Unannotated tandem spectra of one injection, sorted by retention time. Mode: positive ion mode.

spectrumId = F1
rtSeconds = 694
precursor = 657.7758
Product m/z|relative abundance
449.2986|7
613.5611|9
642.4402|6
657.7731|100
//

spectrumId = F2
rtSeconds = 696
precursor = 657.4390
Product m/z|relative abundance
643.1100|4
654.4229|4
654.5218|5
655.4318|4
657.4390|100
//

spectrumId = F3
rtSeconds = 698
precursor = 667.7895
Product m/z|relative abundance
505.3262|3
651.4418|5
667.7861|100
//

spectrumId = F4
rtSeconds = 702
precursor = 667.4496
Product m/z|relative abundance
157.1038|1
371.2444|1
394.2398|1
438.2928|1
452.7843|1
467.3139|1
475.2950|1
496.3274|1
525.8582|1
533.3393|1
612.5341|1
632.0816|1
651.4265|2
651.7702|2
652.0986|2
652.4413|1
667.4510|100
//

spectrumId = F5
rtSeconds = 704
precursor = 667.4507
Product m/z|relative abundance
380.2514|1
389.2542|1
409.2672|1
423.2645|1
438.2907|1
438.7974|1
447.2918|1
467.3094|2
467.8154|1
476.2917|1
505.3333|1
525.3569|1
563.3775|1
613.5469|1
649.4147|1
651.4588|2
651.7808|2
652.1037|2
664.5630|1
665.5721|1
667.4508|100
//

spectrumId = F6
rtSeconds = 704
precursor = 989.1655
Product m/z|relative abundance
765.4933|3
989.1658|100
//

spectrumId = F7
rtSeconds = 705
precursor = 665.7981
Product m/z|relative abundance
380.2460|50
409.2674|48
409.7702|39
423.2703|50
438.7944|46
496.3151|39
505.3343|36
612.5355|36
621.4233|42
651.4232|85
651.7745|100
652.1097|62
663.4482|40
663.4874|39
//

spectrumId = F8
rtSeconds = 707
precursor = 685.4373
Product m/z|relative abundance
683.4333|1
685.4380|100
//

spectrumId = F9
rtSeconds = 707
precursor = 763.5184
Product m/z|relative abundance
59.0617|2
98.0719|2
101.0711|100
102.0734|6
184.0735|84
185.0754|6
313.2749|2
623.5048|16
624.5070|7
625.5136|2
664.4666|1
760.5842|10
761.5356|2
761.5889|6
763.5157|4
//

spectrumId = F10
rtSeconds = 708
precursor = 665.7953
Product m/z|relative abundance
383.1408|7
409.2665|4
439.2040|29
440.2081|8
467.3174|2
495.2677|100
496.2700|37
497.2792|7
551.3292|74
552.3298|28
553.3484|6
607.3921|54
608.3954|20
609.3909|4
612.5458|2
651.4266|3
651.7787|3
652.0984|3
663.4544|16
//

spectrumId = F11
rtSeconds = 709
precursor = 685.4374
Product m/z|relative abundance
685.4371|100
//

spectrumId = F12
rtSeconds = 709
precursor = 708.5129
Product m/z|relative abundance
439.2049|14
440.2051|2
495.2661|72
496.2686|17
497.2726|4
551.1954|2
551.3295|96
552.3309|32
553.3342|7
607.2816|4
607.3917|97
608.3949|44
609.3964|6
663.4543|100
664.4586|41
665.4560|14
687.4727|2
705.4429|5
705.5143|3
705.8076|3
706.1359|6
706.4789|3
708.5095|13
//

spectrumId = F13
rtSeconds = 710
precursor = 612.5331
Product m/z|relative abundance
609.3647|4
612.5320|100
//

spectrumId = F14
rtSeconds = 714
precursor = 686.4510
Product m/z|relative abundance
261.1681|1
423.2570|1
452.2853|2
475.2902|2
533.3303|2
539.8544|1
591.3759|1
667.7874|2
670.7887|4
671.1171|2
671.4509|3
671.7898|1
683.4366|2
684.4448|2
686.4501|100
//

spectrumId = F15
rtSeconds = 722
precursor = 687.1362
Product m/z|relative abundance
380.2427|1
389.2535|1
438.2912|1
496.3345|2
671.1215|2
679.4534|1
684.4505|2
685.4380|14
687.1367|100
//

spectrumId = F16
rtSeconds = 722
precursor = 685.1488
Product m/z|relative abundance
409.2657|52
447.2902|72
516.3387|46
525.3538|62
670.7902|48
671.1274|54
682.4429|47
683.3975|53
683.4471|100
//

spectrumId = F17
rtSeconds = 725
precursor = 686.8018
Product m/z|relative abundance
371.2366|1
380.2455|1
409.2743|2
438.2910|1
505.3233|1
671.4535|1
683.4481|1
683.5431|2
684.4359|2
686.8003|100
//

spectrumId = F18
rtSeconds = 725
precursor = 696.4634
Product m/z|relative abundance
626.5488|10
627.5519|8
680.7964|5
696.4708|100
//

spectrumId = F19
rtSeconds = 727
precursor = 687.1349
Product m/z|relative abundance
369.3539|1
685.4385|15
687.1381|100
//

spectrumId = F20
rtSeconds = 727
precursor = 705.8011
Product m/z|relative abundance
686.8047|14
687.1348|6
687.4665|4
687.8207|4
690.1306|7
690.4706|6
690.7980|11
705.8022|100
//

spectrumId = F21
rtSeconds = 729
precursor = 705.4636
Product m/z|relative abundance
475.2872|4
481.3076|3
591.3687|3
686.7980|6
687.1409|4
690.1418|8
690.4661|5
690.8052|5
691.4608|3
705.4655|100
//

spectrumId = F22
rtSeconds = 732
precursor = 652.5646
Product m/z|relative abundance
649.3892|4
652.5663|100
//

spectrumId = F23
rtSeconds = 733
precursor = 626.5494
Product m/z|relative abundance
623.0354|31
623.3777|46
624.0259|13
624.3840|21
626.5471|100
//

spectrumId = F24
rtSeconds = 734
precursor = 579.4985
Product m/z|relative abundance
256.2646|4
284.2957|5
579.4971|100
//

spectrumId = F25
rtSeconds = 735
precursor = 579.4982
Product m/z|relative abundance
282.3130|2
577.3986|2
579.4990|100
//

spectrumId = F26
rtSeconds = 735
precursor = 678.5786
Product m/z|relative abundance
184.0730|7
678.5823|100
//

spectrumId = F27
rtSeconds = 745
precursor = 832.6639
Product m/z|relative abundance
184.0769|2
832.6658|100
//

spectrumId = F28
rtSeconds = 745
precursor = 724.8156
Product m/z|relative abundance
685.4362|15
686.4432|8
706.4826|7
709.8151|6
710.5037|4
724.8147|100
//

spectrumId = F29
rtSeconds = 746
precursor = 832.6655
Product m/z|relative abundance
184.0716|1
832.6671|100
//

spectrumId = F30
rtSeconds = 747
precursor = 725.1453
Product m/z|relative abundance
87.0431|3
685.4379|9
706.1480|4
706.4824|6
706.8256|4
709.4731|5
725.1494|100
//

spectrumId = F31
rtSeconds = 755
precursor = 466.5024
Product m/z|relative abundance
242.2473|4
243.2534|5
256.2656|4
466.5001|100
//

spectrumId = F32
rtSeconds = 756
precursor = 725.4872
Product m/z|relative abundance
496.3250|5
591.4904|9
654.5869|5
685.4401|20
686.4470|9
710.4875|5
723.5997|5
725.4911|100
//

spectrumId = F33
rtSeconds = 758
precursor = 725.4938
Product m/z|relative abundance
685.4356|10
686.4384|5
725.4952|100
//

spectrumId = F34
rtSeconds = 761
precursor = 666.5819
Product m/z|relative abundance
664.4576|2
666.5825|100
//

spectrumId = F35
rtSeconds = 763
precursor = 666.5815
Product m/z|relative abundance
311.2997|1
666.5823|100
//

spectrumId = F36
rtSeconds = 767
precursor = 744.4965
Product m/z|relative abundance
725.4896|5
726.1650|6
744.4937|100
//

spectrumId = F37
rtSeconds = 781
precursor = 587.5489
Product m/z|relative abundance
585.4845|1
587.5510|100
//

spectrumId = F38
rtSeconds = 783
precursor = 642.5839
Product m/z|relative abundance
264.2680|3
587.5437|3
639.4200|4
640.4089|13
640.9164|5
642.5825|100
//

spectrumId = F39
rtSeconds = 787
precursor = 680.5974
Product m/z|relative abundance
184.0731|52
185.0726|3
677.4093|3
678.4158|1
678.5036|2
680.5963|100
//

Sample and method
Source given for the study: food metagenome
Mass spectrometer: maXis
Preparation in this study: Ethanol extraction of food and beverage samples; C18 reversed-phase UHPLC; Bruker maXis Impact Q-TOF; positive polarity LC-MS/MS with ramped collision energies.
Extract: ethanol
Method: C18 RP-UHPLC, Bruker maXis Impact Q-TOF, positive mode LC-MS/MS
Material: food and beverage
Title: Global Foodomics dataset 3500
